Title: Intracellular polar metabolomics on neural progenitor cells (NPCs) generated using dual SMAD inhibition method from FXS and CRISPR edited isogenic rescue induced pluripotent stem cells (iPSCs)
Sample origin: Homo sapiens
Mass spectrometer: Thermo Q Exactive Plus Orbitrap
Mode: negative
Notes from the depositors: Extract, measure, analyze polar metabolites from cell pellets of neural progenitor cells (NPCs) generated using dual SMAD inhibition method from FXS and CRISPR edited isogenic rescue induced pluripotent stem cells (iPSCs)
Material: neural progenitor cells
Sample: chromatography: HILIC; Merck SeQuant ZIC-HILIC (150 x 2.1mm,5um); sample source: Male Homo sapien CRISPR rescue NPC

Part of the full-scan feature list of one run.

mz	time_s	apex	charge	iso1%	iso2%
124.050	651	5.5e5	-	-	-
99.019	651	3.2e5	-	-	-
330.892	651	3.0e5	1	17	11
108.038	651	2.8e5	-	-	-
97.958	651	2.8e5	-	-	-
135.055	651	2.5e5	-	-	-
138.066	651	2.5e5	-	-	-
150.030	651	2.5e5	-	-	-
98.963	651	2.4e5	-	-	-
94.003	651	2.3e5	-	-	-
426.880	651	2.1e5	1	26	31
253.914	651	1.9e5	-	-	-
175.936	651	1.9e5	-	-	-
345.025	651	1.5e5	-	-	-
126.018	651	1.3e5	-	-	-
408.869	651	1.1e5	1	12	-
271.925	651	1.1e5	-	-	-
154.086	651	9.4e4	-	-	-
96.055	652	1.9e5	-	-	-
153.030	652	1.0e5	-	-	-
194.936	652	9.0e4	-	-	-
254.904	652	8.2e4	-	-	-
136.050	654	8.9e5	-	-	-
105.045	654	8.4e5	-	-	-
159.067	654	8.0e5	-	-	-
147.067	654	6.1e5	-	-	-
150.066	654	5.8e5	-	-	-
162.066	654	5.4e5	-	-	-
82.040	654	5.3e5	-	-	-
95.024	654	5.2e5	-	-	-
110.035	654	5.0e5	-	-	-
172.062	654	4.7e5	-	-	-
187.062	654	4.5e5	-	-	-
194.927	654	4.3e5	-	-	-
149.045	654	4.2e5	-	-	-
119.024	654	4.2e5	-	-	-
160.051	654	4.2e5	-	-	-
146.071	654	4.0e5	-	-	-
158.046	654	3.2e5	-	-	-
173.082	654	3.0e5	-	-	-
134.041	654	3.0e5	-	-	-
123.019	654	2.7e5	-	-	-
225.089	654	2.7e5	-	-	-
108.055	654	2.3e5	-	-	-
166.061	654	2.2e5	-	-	-
158.071	654	1.9e5	-	-	-
212.094	654	1.9e5	-	-	-
162.077	654	1.5e5	-	-	-
189.040	654	1.4e5	-	-	-
239.105	654	1.3e5	-	-	-
232.083	654	1.2e5	-	-	-
181.061	654	9.6e4	-	-	-
251.105	654	9.2e4	-	-	-
229.084	654	9.1e4	-	-	-
74.992	655	6.2e5	-	-	-
194.027	655	1.1e5	-	-	-
116.070	655	1.1e5	-	-	-
129.031	656	8.5e5	-	-	-
191.010	656	7.5e5	-	-	-
191.027	656	5.3e5	-	-	-
371.975	656	3.7e5	-	-	-
191.037	656	1.4e5	-	-	-
442.017	656	1.1e5	-	-	-
147.029	658	3.9e5	-	-	-
137.060	658	8.6e4	-	-	-
290.968	658	8.4e4	-	-	-
392.904	658	2.1e5	-	-	-
526.913	658	8.5e4	1	21	-
74.992	659	6.4e5	-	-	-
402.995	659	3.5e5	-	-	-
293.997	659	2.8e5	-	-	-
493.947	659	1.6e5	2	54	-
75.993	659	1.2e5	-	-	-
250.986	659	1.1e5	-	-	-
94.982	659	1.0e5	-	-	-
212.989	661	3.1e5	-	-	-
126.988	661	1.6e5	-	-	-
602.908	661	1.4e5	1	29	17
522.942	661	3.2e5	-	-	-
542.929	661	1.0e5	1	13	-
230.999	662	3.7e5	-	-	-
134.051	662	2.6e5	-	-	-
130.997	662	2.0e5	-	-	-
190.992	662	1.8e5	-	-	-
191.044	662	1.8e5	-	-	-
183.067	662	1.6e5	-	-	-
252.960	662	1.4e5	2	29	-
86.032	662	1.3e5	-	-	-
143.053	662	1.0e5	-	-	-
144.029	662	8.8e4	-	-	-
450.949	664	3.5e5	1	21	-
191.031	664	2.4e5	-	-	-
119.024	664	2.3e5	-	-	-
213.089	664	1.5e5	-	-	-
158.046	664	1.4e5	-	-	-
150.030	664	1.3e5	-	-	-
157.086	664	1.0e5	-	-	-
91.039	664	1.0e5	-	-	-
208.061	664	9.5e4	-	-	-
166.061	664	9.2e4	-	-	-
421.960	664	8.8e4	-	-	-
205.050	664	8.4e4	-	-	-
191.011	665	7.2e5	-	-	-
94.976	665	1.2e5	-	-	-
168.990	665	1.0e5	-	-	-
449.952	665	1.0e5	-	-	-
143.070	665	9.1e4	-	-	-
181.061	665	8.3e4	-	-	-
134.041	666	2.9e5	-	-	-
262.057	666	2.1e5	-	-	-
191.033	666	1.6e5	-	-	-
300.950	666	1.0e5	-	-	-
191.056	666	1.0e5	-	-	-
81.033	666	9.6e4	-	-	-
323.029	666	8.3e4	-	-	-
128.932	668	8.8e4	-	-	-
134.051	669	2.6e5	-	-	-
190.933	669	1.5e5	-	-	-
360.971	669	1.2e5	-	-	-
96.055	669	8.9e4	-	-	-
398.956	670	2.6e5	1	9	-
157.013	671	7.4e5	-	-	-
157.051	671	6.7e5	-	-	-
171.067	671	6.7e5	-	-	-
120.056	671	6.1e5	-	-	-
147.067	671	4.2e5	-	-	-
175.062	671	4.1e5	-	-	-
187.062	671	3.3e5	-	-	-
172.062	671	3.1e5	-	-	-
205.035	671	2.5e5	-	-	-
116.024	671	2.2e5	-	-	-
158.046	671	2.2e5	-	-	-
135.055	671	2.1e5	-	-	-
150.030	671	1.9e5	-	-	-
201.078	671	1.7e5	-	-	-
185.082	671	1.6e5	-	-	-
158.035	671	1.6e5	-	-	-
174.066	671	1.5e5	-	-	-
152.046	671	1.5e5	-	-	-
120.019	671	1.5e5	-	-	-
176.046	671	1.4e5	-	-	-
188.057	671	1.4e5	-	-	-
158.071	671	1.3e5	-	-	-
89.013	671	1.1e5	-	-	-
166.061	671	1.1e5	-	-	-
162.077	671	1.1e5	-	-	-
211.073	671	1.1e5	-	-	-
205.073	671	1.1e5	-	-	-
123.019	671	1.0e5	-	-	-
169.061	671	9.9e4	-	-	-
199.073	671	9.7e4	-	-	-
134.071	671	9.1e4	-	-	-
138.030	671	9.0e4	-	-	-
172.051	671	8.8e4	-	-	-
126.018	671	8.3e4	-	-	-
604.071	671	2.2e5	1	19	7
142.050	672	7.8e5	-	-	-
502.930	672	2.8e5	-	-	-
164.046	672	1.6e5	-	-	-
254.913	672	1.4e5	-	-	-
177.066	672	1.1e5	-	-	-
244.046	672	1.0e5	-	-	-
72.992	672	8.8e4	-	-	-
207.051	672	8.6e4	-	-	-
203.056	672	8.2e4	-	-	-
95.979	674	8.5e5	-	-	-
175.946	674	1.1e5	-	-	-
314.880	674	1.0e5	-	-	-
154.086	674	8.3e4	-	-	-
294.881	675	2.5e5	-	-	-
94.992	676	2.7e5	-	-	-
372.858	676	1.7e5	-	-	-
408.879	676	1.6e5	1	29	12
235.913	676	1.6e5	-	-	-
253.924	676	1.3e5	-	-	-
314.888	676	9.3e4	-	-	-
236.910	676	9.2e4	-	-	-
330.902	677	4.3e5	1	25	-
74.992	678	5.2e5	-	-	-
313.891	678	1.4e5	1	11	-
167.034	678	1.3e5	-	-	-
139.937	678	1.1e5	-	-	-
254.921	678	9.9e4	-	-	-
137.060	678	9.5e4	-	-	-
181.061	678	8.7e4	-	-	-
251.470	678	6.1e5	2	21	-
230.530	679	1.5e5	-	-	-
521.958	679	1.5e5	1	25	13
348.912	679	1.1e5	-	-	-
369.000	679	1.0e5	-	-	-
135.970	679	1.0e5	-	-	-
124.016	679	8.7e4	-	-	-
286.068	680	8.1e5	1	11	2
503.947	680	4.0e5	1	23	17
390.869	680	2.2e5	-	-	-
134.051	681	2.8e5	-	-	-
287.052	681	8.7e4	-	-	-
154.998	684	3.2e5	-	-	-
191.012	684	2.9e5	-	-	-
133.040	684	2.2e5	-	-	-
